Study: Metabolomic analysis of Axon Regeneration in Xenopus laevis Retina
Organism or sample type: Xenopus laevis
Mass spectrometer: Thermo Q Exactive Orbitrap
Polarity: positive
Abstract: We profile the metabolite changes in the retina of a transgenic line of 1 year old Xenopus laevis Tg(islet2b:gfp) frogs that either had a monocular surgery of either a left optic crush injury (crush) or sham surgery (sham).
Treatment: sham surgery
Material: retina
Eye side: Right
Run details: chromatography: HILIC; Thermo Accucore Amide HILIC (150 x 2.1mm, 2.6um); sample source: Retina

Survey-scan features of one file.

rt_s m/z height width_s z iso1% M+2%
93 398.2401 5.5e5 6 - - -
93 215.9827 4.5e5 8 - - -
93 242.0224 3.9e5 7 - - -
93 457.2756 3.5e5 6 - - -
93 190.0857 3.4e5 4 - - -
93 557.9147 2.7e5 4 - - -
93 550.8725 2.6e5 8 - - -
93 225.0713 2.6e5 9 - - -
93 237.0297 2.5e5 7 - - -
93 342.1007 2.2e5 7 - - -
93 552.9080 1.9e5 7 - - -
93 597.8983 1.9e5 7 - - -
93 589.9406 1.7e5 4 - - -
93 346.2729 1.6e5 5 - - -
93 620.9146 1.4e5 7 - - -
93 596.9146 1.3e5 7 - - -
93 405.2598 1.3e5 24 - - -
93 538.8925 1.2e5 6 - - -
93 583.8828 1.2e5 6 - - -
93 157.9741 1.2e5 8 - - -
93 567.8989 1.2e5 4 - - -
93 241.0488 1.2e5 7 - - -
93 106.0458 1.1e5 12 - - -
93 760.1110 1.1e5 5 - - -
93 494.3440 9.8e4 13 - - -
93 540.3723 7.9e4 10 - - -
94 574.9092 8.8e5 10 1 21 27
94 554.9039 8.7e5 8 1 14 -
94 564.8882 7.6e5 7 1 20 -
94 591.9357 6.7e5 8 1 23 -
94 680.4781 6.4e5 16 1 46 -
94 560.8936 5.3e5 10 1 29 28
94 447.3566 5.0e5 20 - - -
94 577.9202 4.8e5 8 - - -
94 540.8882 4.5e5 7 - - -
94 537.8771 4.0e5 8 - - -
94 421.3409 3.5e5 20 1 31 -
94 571.9303 3.1e5 4 - - -
94 84.0811 2.8e5 215 - - -
94 708.5092 2.8e5 22 - - -
